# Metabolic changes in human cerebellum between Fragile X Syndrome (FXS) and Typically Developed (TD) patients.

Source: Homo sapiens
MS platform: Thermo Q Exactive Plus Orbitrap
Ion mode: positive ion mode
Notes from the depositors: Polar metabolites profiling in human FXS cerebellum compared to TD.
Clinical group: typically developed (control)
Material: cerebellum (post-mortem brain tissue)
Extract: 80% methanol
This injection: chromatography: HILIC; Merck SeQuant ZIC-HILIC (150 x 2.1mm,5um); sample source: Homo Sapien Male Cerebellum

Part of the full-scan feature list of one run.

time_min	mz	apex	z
3.01	221.017	4.5e4	-
3.01	466.026	4.5e4	-
3.01	226.180	3.2e4	-
3.01	400.069	3.2e4	-
3.01	298.041	2.9e4	-
3.01	316.175	2.3e4	-
3.01	216.123	2.3e4	-
3.01	172.112	2.2e4	-
3.01	297.242	2.1e4	-
3.03	296.044	6.1e4	-
3.03	336.311	3.7e4	-
3.03	211.119	3.7e4	-
3.03	235.080	3.0e4	-
3.03	909.865	2.7e4	-
3.03	97.085	2.5e4	-
3.03	142.142	2.1e4	-
3.05	147.076	3.9e4	-
3.05	144.085	3.9e4	-
3.08	129.066	5.8e4	-
3.08	194.065	3.1e4	-
3.08	172.146	3.0e4	-
3.10	287.081	4.2e4	-
3.10	304.175	3.2e4	-
3.10	140.082	2.5e4	-
3.10	340.186	2.1e4	-
3.13	429.279	7.9e4	-
3.13	303.074	6.0e4	-
3.13	146.063	5.3e4	-
3.13	134.081	4.1e4	-
3.13	266.115	3.4e4	-
3.13	838.784	3.1e4	-
3.13	853.803	2.9e4	-
3.13	182.009	2.7e4	-
3.13	380.337	2.7e4	-
3.13	881.834	2.6e4	-
3.15	174.058	8.4e4	-
3.15	919.992	4.8e4	-
3.15	136.112	4.5e4	-
3.15	174.112	4.3e4	-
3.15	104.053	4.0e4	-
3.15	264.085	3.9e4	-
3.15	127.123	3.6e4	-
3.15	126.128	3.4e4	-
3.15	108.081	3.0e4	-
3.15	164.067	3.0e4	-
3.15	82.066	2.7e4	-
3.15	200.201	2.4e4	-
3.15	141.091	2.3e4	-
3.15	392.287	2.2e4	-
3.18	80.050	1.5e5	-
3.18	287.100	1.1e5	-
3.18	164.082	8.8e4	-
3.18	96.045	8.0e4	-
3.18	91.055	7.5e4	-
3.18	235.119	7.2e4	-
3.18	118.065	5.6e4	-
3.18	136.076	5.1e4	-
3.18	489.360	4.8e4	-
3.18	386.192	4.0e4	-
3.18	98.060	3.9e4	-
3.18	522.597	3.8e4	-
3.18	533.540	3.5e4	-
3.18	133.032	3.5e4	-
3.18	180.102	3.0e4	-
3.18	322.176	3.0e4	-
3.18	183.186	2.6e4	-
3.18	115.095	2.5e4	-
3.18	272.258	2.4e4	-
3.20	144.066	2.4e5	-
3.20	79.022	1.5e5	-
3.20	119.061	1.2e5	-
3.20	190.050	1.2e5	-
3.20	150.058	1.1e5	-
3.20	149.060	4.0e4	-
3.20	353.218	3.8e4	-
3.20	179.126	3.4e4	-
3.20	229.235	3.3e4	-
3.20	400.378	3.1e4	-
3.20	79.042	2.8e4	-
3.22	136.039	6.4e4	-
3.22	277.118	6.1e4	-
3.22	107.071	4.0e4	-
3.22	214.180	2.6e4	-
3.25	130.050	3.0e5	-
3.25	123.049	1.2e5	-
3.25	130.086	1.0e5	-
3.25	292.165	6.9e4	-
3.25	248.092	6.2e4	-
3.25	467.250	3.7e4	-
3.25	150.113	2.9e4	-
3.25	218.048	2.7e4	-
3.27	247.108	1.5e5	-
3.27	117.960	4.3e4	-
3.27	124.087	4.2e4	-
3.27	177.066	3.9e4	-
3.27	934.007	3.5e4	-
3.27	186.222	3.3e4	-
3.27	105.074	3.2e4	-
3.27	316.212	3.1e4	-
3.27	504.264	3.1e4	-
